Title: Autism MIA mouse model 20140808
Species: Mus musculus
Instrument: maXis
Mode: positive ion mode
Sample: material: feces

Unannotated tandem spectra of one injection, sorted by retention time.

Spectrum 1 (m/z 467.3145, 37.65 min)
- 107.053(8%)
- 119.088(9%)
- 121.104(9%)
- 127.109(8%)
- 137.097(7%)
- 145.021(8%)
- 149.098(8%)
- 167.093(8%)
- 178.952(7%)
- 187.157(7%)
- 201.166(8%)
- 205.152(14%)
- 211.150(7%)
- 218.155(8%)
- 270.175(8%)
- 295.719(9%)
- 305.916(8%)
- 318.239(13%)
- 321.171(8%)
- 329.138(7%)
- 349.910(8%)
- 364.168(9%)
- 401.311(9%)
- 407.188(7%)
- 411.364(8%)
- 425.327(9%)
- 433.244(11%)
- 449.295(9%)
- 450.275(8%)
- 453.278(8%)
- 454.278(8%)
- 464.323(11%)
- 465.247(17%)
- 465.296(85%)
- 465.359(25%)
- 467.311(100%)

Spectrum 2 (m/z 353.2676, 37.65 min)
- 97.110(7%)
- 98.094(7%)
- 123.057(9%)
- 124.061(8%)
- 129.076(10%)
- 149.135(9%)
- 173.091(7%)
- 176.049(8%)
- 176.154(10%)
- 184.072(7%)
- 185.128(8%)
- 203.069(7%)
- 207.101(6%)
- 209.095(6%)
- 228.204(8%)
- 229.116(8%)
- 231.194(7%)
- 261.242(10%)
- 269.770(8%)
- 277.781(7%)
- 280.285(9%)
- 281.238(7%)
- 289.220(11%)
- 291.236(8%)
- 315.286(9%)
- 319.270(8%)
- 320.292(6%)
- 331.307(9%)
- 333.296(5%)
- 333.329(9%)
- 349.226(7%)
- 351.250(66%)
- 351.287(21%)
- 351.294(19%)
- 353.267(100%)

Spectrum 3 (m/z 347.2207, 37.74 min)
- 55.074(6%)
- 107.086(7%)
- 121.097(6%)
- 131.151(11%)
- 135.111(7%)
- 137.064(6%)
- 149.133(5%)
- 172.132(7%)
- 175.145(8%)
- 179.140(7%)
- 205.117(5%)
- 207.141(8%)
- 211.103(7%)
- 213.154(7%)
- 216.146(6%)
- 218.141(7%)
- 219.898(8%)
- 223.147(6%)
- 227.202(6%)
- 233.200(6%)
- 237.087(6%)
- 241.199(5%)
- 253.272(6%)
- 267.287(10%)
- 279.803(6%)
- 292.166(6%)
- 294.226(9%)
- 297.733(7%)
- 316.064(9%)
- 323.020(6%)
- 327.308(6%)
- 345.014(7%)
- 345.242(26%)
- 345.280(7%)
- 347.219(100%)

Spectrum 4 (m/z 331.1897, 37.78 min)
- 101.022(58%)
- 133.096(61%)
- 139.151(48%)
- 150.142(48%)
- 163.145(61%)
- 177.895(46%)
- 181.191(49%)
- 182.207(48%)
- 197.153(64%)
- 203.176(37%)
- 215.179(43%)
- 216.140(75%)
- 227.196(72%)
- 231.209(75%)
- 240.263(55%)
- 259.167(75%)
- 260.317(51%)
- 263.238(55%)
- 304.839(51%)
- 310.310(48%)
- 312.106(69%)
- 313.252(48%)
- 326.258(51%)
- 329.187(49%)
- 329.218(75%)
- 329.250(100%)

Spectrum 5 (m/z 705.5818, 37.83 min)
- 139.059(11%)
- 177.053(10%)
- 180.039(12%)
- 184.072(57%)
- 185.074(11%)
- 188.059(12%)
- 220.039(11%)
- 249.178(11%)
- 256.265(17%)
- 279.280(11%)
- 301.857(11%)
- 328.341(11%)
- 329.224(12%)
- 339.301(12%)
- 346.159(11%)
- 359.870(14%)
- 361.262(12%)
- 364.280(100%)
- 365.290(21%)
- 366.265(39%)
- 366.297(11%)
- 369.257(13%)
- 392.288(11%)
- 402.287(11%)
- 413.263(14%)
- 523.525(13%)
- 564.502(12%)
- 567.549(13%)
- 573.419(11%)
- 581.350(11%)
- 586.323(11%)
- 663.506(11%)
- 702.495(23%)
- 703.509(20%)
- 703.613(17%)
- 705.591(38%)

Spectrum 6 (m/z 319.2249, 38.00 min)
- 62.952(15%)
- 91.975(10%)
- 97.104(16%)
- 115.078(18%)
- 115.871(11%)
- 121.104(15%)
- 123.079(12%)
- 135.122(14%)
- 151.089(12%)
- 157.119(13%)
- 172.140(12%)
- 194.100(13%)
- 209.188(9%)
- 213.179(14%)
- 227.187(11%)
- 228.201(14%)
- 243.210(15%)
- 247.229(13%)
- 247.240(9%)
- 247.253(16%)
- 264.101(18%)
- 265.249(25%)
- 266.255(25%)
- 268.312(11%)
- 270.109(14%)
- 283.262(23%)
- 283.312(20%)
- 284.284(14%)
- 293.156(10%)
- 301.248(12%)
- 312.883(22%)
- 316.057(9%)
- 317.029(10%)
- 317.208(22%)
- 317.313(12%)
- 319.223(100%)

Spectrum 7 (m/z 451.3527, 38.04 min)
- 84.935(19%)
- 109.060(17%)
- 111.084(16%)
- 144.084(18%)
- 151.074(27%)
- 175.119(17%)
- 176.119(25%)
- 176.155(20%)
- 186.090(23%)
- 189.162(17%)
- 192.108(22%)
- 213.160(19%)
- 218.124(17%)
- 218.160(18%)
- 229.200(20%)
- 233.154(18%)
- 243.105(17%)
- 255.067(17%)
- 282.186(16%)
- 295.165(16%)
- 310.041(18%)
- 318.242(18%)
- 342.168(21%)
- 350.215(22%)
- 358.186(17%)
- 365.323(18%)
- 384.842(17%)
- 413.299(17%)
- 414.155(17%)
- 436.341(16%)
- 437.343(19%)
- 448.246(21%)
- 448.297(19%)
- 449.234(16%)
- 449.327(29%)
- 451.352(100%)

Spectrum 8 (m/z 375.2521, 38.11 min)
- 72.896(5%)
- 107.057(4%)
- 107.083(4%)
- 109.110(4%)
- 110.103(4%)
- 111.082(4%)
- 123.047(4%)
- 153.083(4%)
- 160.122(3%)
- 163.073(7%)
- 164.078(4%)
- 171.079(3%)
- 187.097(4%)
- 197.162(3%)
- 211.161(4%)
- 214.118(4%)
- 225.103(4%)
- 235.123(3%)
- 237.158(3%)
- 248.739(4%)
- 249.191(4%)
- 257.106(4%)
- 280.042(3%)
- 316.788(4%)
- 319.200(3%)
- 323.938(3%)
- 332.349(3%)
- 334.251(3%)
- 334.771(3%)
- 360.281(3%)
- 362.757(4%)
- 363.166(3%)
- 372.022(3%)
- 372.284(6%)
- 373.221(6%)
- 375.250(100%)

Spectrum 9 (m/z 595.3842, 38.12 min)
- 96.013(8%)
- 111.075(7%)
- 138.118(9%)
- 141.128(8%)
- 165.163(7%)
- 206.058(7%)
- 213.110(10%)
- 221.842(8%)
- 264.272(25%)
- 275.083(7%)
- 282.280(8%)
- 283.257(12%)
- 285.122(9%)
- 287.149(9%)
- 292.300(8%)
- 293.285(8%)
- 294.280(7%)
- 299.279(10%)
- 302.119(8%)
- 313.111(8%)
- 313.266(8%)
- 347.155(8%)
- 350.099(9%)
- 384.135(8%)
- 427.357(8%)
- 454.323(8%)
- 503.265(7%)
- 536.309(7%)
- 576.580(11%)
- 592.255(8%)
- 592.899(12%)
- 593.350(13%)
- 593.415(8%)
- 593.469(11%)
- 593.523(9%)
- 595.377(100%)

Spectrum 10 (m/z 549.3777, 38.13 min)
- 104.108(6%)
- 105.095(7%)
- 107.995(5%)
- 147.049(5%)
- 173.114(5%)
- 184.074(15%)
- 209.805(5%)
- 227.067(5%)
- 228.096(5%)
- 229.160(5%)
- 230.158(5%)
- 239.091(6%)
- 252.273(5%)
- 254.168(6%)
- 285.230(5%)
- 287.147(6%)
- 294.273(6%)
- 298.209(5%)
- 298.341(5%)
- 299.288(5%)
- 366.174(6%)
- 386.184(5%)
- 404.176(6%)
- 418.370(5%)
- 425.161(5%)
- 437.895(5%)
- 452.279(5%)
- 460.371(5%)
- 467.330(5%)
- 481.191(5%)
- 542.488(5%)
- 546.331(9%)
- 546.365(10%)
- 546.384(6%)
- 547.359(48%)
- 549.373(100%)

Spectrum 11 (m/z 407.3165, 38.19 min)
- 75.900(20%)
- 76.062(21%)
- 109.101(20%)
- 110.107(18%)
- 122.861(27%)
- 137.094(23%)
- 137.134(19%)
- 148.122(20%)
- 175.148(18%)
- 198.085(20%)
- 202.138(18%)
- 203.134(18%)
- 211.147(24%)
- 234.127(24%)
- 251.157(17%)
- 252.138(17%)
- 252.226(22%)
- 259.125(19%)
- 265.275(20%)
- 269.146(19%)
- 271.202(17%)
- 271.231(18%)
- 303.123(26%)
- 313.144(19%)
- 314.239(19%)
- 318.856(17%)
- 359.305(19%)
- 361.238(20%)
- 382.769(18%)
- 388.210(18%)
- 388.274(19%)
- 404.272(36%)
- 405.214(19%)
- 405.260(29%)
- 405.305(100%)
- 407.315(58%)

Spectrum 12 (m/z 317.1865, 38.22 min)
- 137.134(42%)
- 141.140(61%)
- 150.069(49%)
- 161.092(35%)
- 162.144(49%)
- 163.145(57%)
- 227.110(45%)
- 234.151(52%)
- 236.889(17%)
- 245.081(14%)
- 246.075(71%)
- 263.226(43%)
- 270.211(39%)
- 275.197(62%)
- 280.742(23%)
- 281.038(45%)
- 281.248(44%)
- 292.170(30%)
- 293.058(53%)
- 298.138(30%)
- 299.248(39%)
- 307.773(22%)
- 311.278(56%)
- 314.278(40%)
- 315.147(43%)
- 315.188(27%)
- 315.230(60%)
- 317.187(100%)

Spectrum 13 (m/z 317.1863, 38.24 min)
- 91.051(21%)
- 100.075(27%)
- 100.922(20%)
- 103.996(20%)
- 107.080(8%)
- 135.877(3%)
- 157.124(22%)
- 202.132(19%)
- 210.160(20%)
- 215.264(10%)
- 216.085(11%)
- 216.126(27%)
- 228.112(17%)
- 233.104(30%)
- 245.065(24%)
- 263.252(21%)
- 269.166(16%)
- 299.259(21%)
- 315.143(19%)
- 315.167(25%)
- 315.202(21%)
- 315.238(21%)
- 317.185(100%)

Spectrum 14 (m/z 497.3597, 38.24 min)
- 56.909(45%)
- 83.909(34%)
- 133.101(48%)
- 160.057(41%)
- 164.076(41%)
- 172.012(35%)
- 176.113(38%)
- 189.170(37%)
- 204.932(38%)
- 218.151(44%)
- 219.171(44%)
- 229.098(42%)
- 231.101(37%)
- 232.133(40%)
- 274.055(37%)
- 274.151(37%)
- 283.126(34%)
- 335.249(39%)
- 341.306(44%)
- 353.307(46%)
- 379.296(37%)
- 429.124(42%)
- 429.297(65%)
- 430.297(37%)
- 430.472(42%)
- 441.361(42%)
- 449.266(34%)
- 449.814(44%)
- 459.413(38%)
- 463.286(40%)
- 464.509(35%)
- 474.334(46%)
- 481.388(38%)
- 494.575(49%)
- 494.738(35%)
- 495.336(100%)

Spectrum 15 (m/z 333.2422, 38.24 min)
- 78.064(6%)
- 119.086(12%)
- 156.800(12%)
- 180.157(12%)
- 183.132(19%)
- 210.777(19%)
- 218.862(10%)
- 221.195(13%)
- 239.082(13%)
- 240.262(7%)
- 240.899(10%)
- 244.095(15%)
- 244.138(6%)
- 244.981(18%)
- 246.097(11%)
- 263.245(13%)
- 272.235(10%)
- 307.145(9%)
- 307.212(9%)
- 313.218(15%)
- 315.252(8%)
- 327.931(5%)
- 330.265(8%)
- 331.229(21%)
- 331.317(17%)
- 331.393(8%)
- 333.241(100%)

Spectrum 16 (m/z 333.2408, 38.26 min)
- 52.970(13%)
- 100.853(22%)
- 121.052(2%)
- 187.141(16%)
- 189.004(12%)
- 189.138(11%)
- 195.143(18%)
- 210.051(5%)
- 240.272(20%)
- 242.900(14%)
- 244.089(10%)
- 276.279(9%)
- 280.938(12%)
- 305.009(2%)
- 316.209(10%)
- 317.923(14%)
- 324.118(11%)
- 329.344(8%)
- 331.111(15%)
- 331.173(16%)
- 331.223(37%)
- 331.262(12%)
- 333.239(100%)

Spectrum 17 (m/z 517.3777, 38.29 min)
- 133.094(12%)
- 167.046(13%)
- 171.147(19%)
- 201.093(14%)
- 204.178(13%)
- 216.147(13%)
- 229.844(13%)
- 232.135(14%)
- 232.162(18%)
- 260.109(12%)
- 262.252(12%)
- 274.144(12%)
- 315.159(13%)
- 321.164(13%)
- 338.244(14%)
- 342.006(14%)
- 343.096(14%)
- 344.157(12%)
- 352.212(13%)
- 365.262(13%)
- 373.205(17%)
- 405.385(13%)
- 410.715(12%)
- 442.874(12%)
- 452.267(12%)
- 461.245(12%)
- 468.277(13%)
- 469.181(16%)
- 477.304(15%)
- 499.341(12%)
- 500.298(42%)
- 514.362(19%)
- 514.479(12%)
- 515.282(27%)
- 515.340(46%)
- 517.372(100%)

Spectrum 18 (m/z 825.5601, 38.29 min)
- 157.084(13%)
- 203.069(12%)
- 246.168(14%)
- 250.250(13%)
- 302.185(13%)
- 324.232(12%)
- 351.243(13%)
- 390.243(12%)
- 396.276(12%)
- 409.245(13%)
- 411.259(12%)
- 416.279(20%)
- 419.249(12%)
- 419.280(28%)
- 420.286(13%)
- 421.288(12%)
- 424.303(20%)
- 429.296(19%)
- 435.249(12%)
- 445.296(13%)
- 453.354(18%)
- 457.947(12%)
- 468.328(14%)
- 483.453(12%)
- 489.339(13%)
- 502.309(12%)
- 526.277(14%)
- 573.495(13%)
- 648.417(13%)
- 668.418(13%)
- 821.630(18%)
- 822.554(13%)
- 823.417(13%)
- 823.541(15%)
- 823.593(14%)
- 825.557(100%)

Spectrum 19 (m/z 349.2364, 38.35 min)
- 86.948(4%)
- 103.130(4%)
- 111.085(4%)
- 139.059(3%)
- 147.037(3%)
- 149.089(4%)
- 157.072(4%)
- 167.147(3%)
- 176.810(4%)
- 194.111(4%)
- 203.069(4%)
- 203.134(3%)
- 213.116(5%)
- 217.170(3%)
- 223.100(4%)
- 226.167(3%)
- 229.080(3%)
- 232.111(3%)
- 232.145(5%)
- 235.172(3%)
- 236.115(3%)
- 271.310(3%)
- 280.235(4%)
- 281.001(3%)
- 290.168(4%)
- 290.229(3%)
- 294.970(3%)
- 301.315(3%)
- 305.107(3%)
- 306.289(3%)
- 329.799(3%)
- 346.272(4%)
- 347.048(3%)
- 347.218(19%)
- 347.275(10%)
- 349.234(100%)

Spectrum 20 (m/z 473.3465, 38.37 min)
- 109.067(17%)
- 109.100(12%)
- 111.082(12%)
- 131.092(11%)
- 132.075(13%)
- 139.114(13%)
- 147.112(12%)
- 161.137(24%)
- 171.140(13%)
- 193.137(11%)
- 199.148(15%)
- 204.096(13%)
- 217.149(11%)
- 219.179(14%)
- 220.183(14%)
- 221.109(12%)
- 245.208(11%)
- 247.171(15%)
- 268.169(12%)
- 328.255(12%)
- 331.270(20%)
- 335.744(13%)
- 341.161(12%)
- 375.205(12%)
- 389.176(11%)
- 408.289(12%)
- 409.342(11%)
- 435.341(17%)
- 453.331(43%)
- 454.325(11%)
- 456.285(23%)
- 464.794(13%)
- 470.724(12%)
- 471.246(14%)
- 471.320(60%)
- 473.343(100%)

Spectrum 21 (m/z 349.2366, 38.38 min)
- 106.076(4%)
- 108.089(3%)
- 121.073(3%)
- 139.047(3%)
- 142.096(3%)
- 147.040(3%)
- 148.110(3%)
- 155.156(5%)
- 155.818(3%)
- 167.057(4%)
- 188.078(3%)
- 194.164(3%)
- 203.012(3%)
- 231.981(3%)
- 234.014(3%)
- 234.967(3%)
- 239.235(3%)
- 262.133(3%)
- 263.116(3%)
- 275.244(4%)
- 280.991(4%)
- 296.797(4%)
- 297.863(4%)
- 303.119(3%)
- 319.097(4%)
- 321.164(3%)
- 330.275(3%)
- 334.171(3%)
- 347.170(3%)
- 347.218(15%)
- 347.258(5%)
- 347.268(8%)
- 349.234(100%)

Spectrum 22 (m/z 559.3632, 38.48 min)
- 119.089(12%)
- 130.165(12%)
- 138.093(13%)
- 149.024(12%)
- 151.089(11%)
- 172.080(10%)
- 206.141(11%)
- 214.087(12%)
- 216.134(12%)
- 218.120(26%)
- 218.224(15%)
- 244.138(11%)
- 251.182(14%)
- 255.153(12%)
- 258.160(10%)
- 266.232(12%)
- 281.108(11%)
- 283.146(12%)
- 284.160(15%)
- 284.194(10%)
- 296.687(13%)
- 318.306(11%)
- 326.180(10%)
- 371.253(18%)
- 377.238(11%)
- 413.226(11%)
- 491.303(13%)
- 519.344(11%)
- 540.399(12%)
- 546.363(12%)
- 548.439(11%)
- 556.340(24%)
- 556.423(18%)
- 556.698(13%)
- 557.375(24%)
- 559.364(100%)

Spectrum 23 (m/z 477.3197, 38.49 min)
- 116.071(26%)
- 133.099(25%)
- 136.109(25%)
- 137.008(32%)
- 137.063(50%)
- 138.060(29%)
- 145.031(22%)
- 148.079(21%)
- 153.090(23%)
- 179.094(22%)
- 188.043(23%)
- 188.111(22%)
- 190.140(27%)
- 201.983(22%)
- 202.084(22%)
- 210.226(23%)
- 213.021(27%)
- 240.147(22%)
- 243.182(22%)
- 253.719(24%)
- 280.269(23%)
- 282.166(22%)
- 299.076(25%)
- 317.189(21%)
- 376.227(25%)
- 389.342(44%)
- 390.348(23%)
- 412.159(23%)
- 432.202(23%)
- 442.397(26%)
- 445.342(22%)
- 456.344(27%)
- 456.351(22%)
- 459.404(25%)
- 474.347(29%)
- 477.315(100%)

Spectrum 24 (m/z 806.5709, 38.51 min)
- 116.068(24%)
- 146.982(58%)
- 179.166(27%)
- 184.074(76%)
- 232.139(31%)
- 263.074(24%)
- 264.270(26%)
- 331.191(23%)
- 343.220(51%)
- 349.267(23%)
- 371.263(29%)
- 374.359(24%)
- 405.313(32%)
- 419.169(30%)
- 423.360(26%)
- 455.309(42%)
- 478.309(28%)
- 505.322(23%)
- 510.303(26%)
- 513.356(27%)
- 553.096(26%)
- 623.500(58%)
- 624.507(25%)
- 625.509(31%)
- 709.479(30%)
- 737.501(26%)
- 748.952(25%)
- 761.532(23%)
- 786.929(26%)
- 803.455(26%)
- 803.548(40%)
- 803.595(45%)
- 803.637(24%)
- 804.387(24%)
- 804.572(31%)
- 806.574(100%)

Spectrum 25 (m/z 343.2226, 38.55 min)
- 116.040(22%)
- 121.102(28%)
- 174.146(28%)
- 175.147(18%)
- 194.122(22%)
- 198.997(23%)
- 204.087(33%)
- 232.132(18%)
- 259.218(30%)
- 277.210(15%)
- 278.218(15%)
- 290.964(30%)
- 291.255(22%)
- 296.132(23%)
- 300.163(22%)
- 300.938(18%)
- 306.246(5%)
- 319.366(10%)
- 325.178(26%)
- 325.246(15%)
- 341.266(40%)
- 343.221(100%)

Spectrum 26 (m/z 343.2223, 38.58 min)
- 95.047(15%)
- 106.049(25%)
- 119.081(20%)
- 135.122(24%)
- 148.044(20%)
- 174.091(23%)
- 229.795(18%)
- 272.256(29%)
- 272.887(13%)
- 279.240(32%)
- 281.254(28%)
- 283.131(11%)
- 291.262(22%)
- 311.270(26%)
- 312.833(25%)
- 326.211(21%)
- 327.224(29%)
- 329.238(20%)
- 331.797(14%)
- 341.272(100%)
- 343.220(83%)

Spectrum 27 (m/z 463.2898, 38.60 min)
- 92.860(10%)
- 118.845(8%)
- 119.084(14%)
- 147.083(12%)
- 149.092(11%)
- 152.144(9%)
- 153.093(8%)
- 175.140(9%)
- 178.044(9%)
- 187.163(8%)
- 188.044(10%)
- 195.101(8%)
- 209.837(9%)
- 212.159(8%)
- 219.173(11%)
- 227.181(10%)
- 241.195(9%)
- 250.738(8%)
- 257.125(9%)
- 293.211(9%)
- 357.321(8%)
- 362.288(9%)
- 367.273(12%)
- 379.249(10%)
- 407.240(10%)
- 431.317(10%)
- 445.250(11%)
- 448.819(8%)
- 457.892(10%)
- 460.260(8%)
- 460.273(8%)
- 460.289(8%)
- 460.340(8%)
- 461.282(17%)
- 461.351(19%)
- 463.287(100%)

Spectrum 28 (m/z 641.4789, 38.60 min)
- 108.082(11%)
- 116.885(9%)
- 164.071(10%)
- 192.066(10%)
- 237.223(13%)
- 251.223(10%)
- 281.245(11%)
- 293.228(10%)
- 294.242(9%)
- 300.184(12%)
- 305.207(9%)
- 313.151(9%)
- 316.232(11%)
- 321.240(38%)
- 322.240(14%)
- 343.224(100%)
- 344.226(28%)
- 345.228(14%)
- 346.274(32%)
- 347.270(14%)
- 355.253(9%)
- 357.193(10%)
- 360.228(9%)
- 364.304(9%)
- 445.333(9%)
- 537.461(9%)
- 544.468(9%)
- 623.500(13%)
- 628.601(12%)
- 628.711(9%)
- 638.366(13%)
- 638.433(14%)
- 638.488(11%)
- 639.391(22%)
- 639.464(14%)
- 639.513(18%)

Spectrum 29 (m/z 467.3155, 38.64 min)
- 118.021(8%)
- 134.022(7%)
- 135.088(7%)
- 137.013(8%)
- 149.090(8%)
- 155.013(9%)
- 161.094(8%)
- 163.066(9%)
- 178.092(8%)
- 182.083(7%)
- 200.107(7%)
- 202.112(7%)
- 242.166(8%)
- 279.188(8%)
- 328.212(7%)
- 343.236(9%)
- 357.283(7%)
- 367.266(17%)
- 368.268(9%)
- 381.113(7%)
- 382.224(9%)
- 389.219(7%)
- 393.230(7%)
- 417.139(7%)
- 447.266(8%)
- 447.306(7%)
- 449.304(11%)
- 450.292(9%)
- 452.347(8%)
- 453.003(8%)
- 464.302(19%)
- 464.361(9%)
- 465.282(22%)
- 465.310(18%)
- 465.363(12%)
- 467.315(100%)

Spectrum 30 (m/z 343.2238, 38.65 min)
- 109.100(28%)
- 118.066(15%)
- 133.105(10%)
- 179.144(15%)
- 184.118(18%)
- 191.166(22%)
- 202.090(22%)
- 205.185(17%)
- 216.114(16%)
- 223.115(25%)
- 255.082(17%)
- 283.279(13%)
- 305.325(5%)
- 325.228(18%)
- 328.201(22%)
- 328.258(21%)
- 341.227(25%)
- 341.263(100%)
- 341.668(19%)

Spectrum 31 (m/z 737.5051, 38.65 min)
- 120.957(11%)
- 136.862(11%)
- 184.076(17%)
- 187.111(14%)
- 202.124(15%)
- 206.084(12%)
- 214.803(11%)
- 258.259(15%)
- 275.202(16%)
- 310.279(13%)
- 327.211(11%)
- 328.226(11%)
- 352.806(18%)
- 381.294(11%)
- 425.219(19%)
- 436.312(11%)
- 437.332(21%)
- 438.333(26%)
- 439.286(15%)
- 440.341(12%)
- 441.283(14%)
- 442.322(14%)
- 443.238(14%)
- 445.342(13%)
- 449.282(12%)
- 479.335(13%)
- 498.304(12%)
- 583.371(14%)
- 599.507(21%)
- 733.536(13%)
- 733.577(17%)
- 735.485(24%)
- 735.502(18%)
- 735.517(25%)
- 735.586(14%)
- 737.504(100%)

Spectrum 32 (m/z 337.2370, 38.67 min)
- 97.080(15%)
- 133.087(15%)
- 136.062(8%)
- 144.148(13%)
- 152.097(12%)
- 161.142(10%)
- 175.150(10%)
- 196.150(12%)
- 203.179(14%)
- 239.995(12%)
- 250.149(10%)
- 261.290(12%)
- 271.172(9%)
- 274.104(16%)
- 282.105(17%)
- 286.188(11%)
- 297.180(13%)
- 300.256(11%)
- 301.280(9%)
- 303.299(10%)
- 311.856(5%)
- 322.258(11%)
- 333.706(4%)
- 334.240(17%)
- 334.338(5%)
- 334.731(8%)
- 335.173(10%)
- 335.206(11%)
- 335.258(12%)
- 337.232(100%)

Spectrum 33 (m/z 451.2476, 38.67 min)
- 105.073(38%)
- 123.041(24%)
- 130.078(22%)
- 150.091(20%)
- 161.137(30%)
- 189.058(22%)
- 190.101(25%)
- 216.132(29%)
- 217.126(29%)
- 241.204(24%)
- 244.144(26%)
- 250.183(33%)
- 258.174(29%)
- 260.179(27%)
- 268.126(20%)
- 271.156(21%)
- 327.264(26%)
- 331.715(22%)
- 350.285(23%)
- 371.305(33%)
- 380.259(21%)
- 384.154(21%)
- 386.109(24%)
- 390.184(21%)
- 395.295(24%)
- 414.276(21%)
- 416.781(27%)
- 431.279(21%)
- 433.243(29%)
- 434.252(23%)
- 436.294(21%)
- 438.303(24%)
- 448.275(22%)
- 448.371(29%)
- 449.336(76%)
- 451.247(100%)

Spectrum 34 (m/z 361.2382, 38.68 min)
- 45.053(12%)
- 123.079(26%)
- 124.961(19%)
- 136.088(14%)
- 142.105(9%)
- 157.096(14%)
- 221.070(15%)
- 233.111(10%)
- 249.134(17%)
- 280.268(10%)
- 296.286(10%)
- 301.252(12%)
- 304.262(18%)
- 317.667(14%)
- 318.195(15%)
- 327.153(6%)
- 330.759(5%)
- 332.831(12%)
- 339.052(13%)
- 342.241(7%)
- 344.253(9%)
- 345.279(14%)
- 356.745(6%)
- 359.134(13%)
- 359.173(18%)
- 359.229(12%)
- 359.270(17%)
- 361.237(100%)

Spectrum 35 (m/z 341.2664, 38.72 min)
- 164.966(19%)
- 202.090(23%)
- 208.176(35%)
- 231.058(29%)
- 239.236(22%)
- 241.205(23%)
- 245.018(26%)
- 264.146(24%)
- 266.254(25%)
- 271.340(21%)
- 273.167(31%)
- 289.248(23%)
- 321.246(19%)
- 322.270(17%)
- 324.183(18%)
- 331.955(13%)
- 339.247(33%)
- 339.716(15%)
- 341.270(100%)

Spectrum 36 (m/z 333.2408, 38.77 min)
- 112.084(22%)
- 112.113(13%)
- 135.113(22%)
- 147.112(15%)
- 168.174(22%)
- 197.973(13%)
- 204.981(14%)
- 227.287(15%)
- 240.274(20%)
- 243.198(15%)
- 264.266(23%)
- 268.227(20%)
- 272.199(13%)
- 289.167(25%)
- 294.172(19%)
- 313.162(21%)
- 331.154(15%)
- 331.223(61%)
- 333.240(100%)

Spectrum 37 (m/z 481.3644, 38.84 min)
- 135.111(18%)
- 151.192(17%)
- 174.136(18%)
- 177.124(19%)
- 182.126(18%)
- 187.143(17%)
- 188.053(24%)
- 192.182(24%)
- 195.123(21%)
- 202.125(21%)
- 205.143(18%)
- 217.146(30%)
- 221.187(22%)
- 222.132(17%)
- 229.195(21%)
- 242.147(20%)
- 254.279(18%)
- 268.172(20%)
- 269.162(22%)
- 280.271(27%)
- 281.261(19%)
- 283.255(21%)
- 327.275(19%)
- 334.215(22%)
- 341.304(25%)
- 354.196(18%)
- 366.254(18%)
- 368.178(20%)
- 441.369(33%)
- 463.433(19%)
- 465.309(18%)
- 478.339(43%)
- 479.261(29%)
- 479.312(80%)
- 479.346(76%)
- 481.362(100%)

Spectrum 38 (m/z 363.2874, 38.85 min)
- 74.947(14%)
- 96.082(25%)
- 112.035(19%)
- 116.070(18%)
- 158.964(15%)
- 185.160(15%)
- 190.908(21%)
- 215.051(26%)
- 217.199(27%)
- 219.067(14%)
- 226.948(21%)
- 229.115(18%)
- 239.115(15%)
- 245.292(20%)
- 246.174(22%)
- 261.782(22%)
- 267.101(11%)
- 267.286(25%)
- 289.156(22%)
- 306.196(20%)
- 309.166(15%)
- 315.085(16%)
- 315.127(21%)
- 321.099(20%)
- 329.246(19%)
- 331.262(13%)
- 333.270(17%)
- 343.221(17%)
- 348.275(18%)
- 361.104(18%)
- 361.138(23%)
- 361.231(33%)
- 361.263(64%)
- 361.369(14%)
- 363.287(100%)

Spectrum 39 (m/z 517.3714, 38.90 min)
- 70.065(15%)
- 109.067(13%)
- 110.055(12%)
- 124.995(15%)
- 132.073(14%)
- 137.059(100%)
- 138.064(27%)
- 163.072(13%)
- 193.135(12%)
- 195.004(13%)
- 199.116(13%)
- 210.053(16%)
- 218.106(11%)
- 263.136(13%)
- 268.260(11%)
- 281.155(15%)
- 311.089(11%)
- 316.195(11%)
- 348.224(14%)
- 355.242(11%)
- 389.340(83%)
- 390.232(11%)
- 390.343(25%)
- 391.199(12%)
- 415.184(13%)
- 417.261(11%)
- 449.156(13%)
- 456.341(14%)
- 497.324(13%)
- 500.315(14%)
- 514.250(11%)
- 514.295(11%)
- 514.450(12%)
- 515.175(12%)
- 515.340(40%)
- 517.366(71%)

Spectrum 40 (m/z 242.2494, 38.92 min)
- 66.003(8%)
- 68.970(8%)
- 77.064(1%)
- 111.073(5%)
- 141.173(6%)
- 172.103(7%)
- 172.163(8%)
- 175.148(4%)
- 176.133(5%)
- 184.082(3%)
- 210.122(3%)
- 213.177(5%)
- 223.100(5%)
- 226.154(7%)
- 227.139(5%)
- 232.993(3%)
- 240.156(10%)
- 242.249(100%)
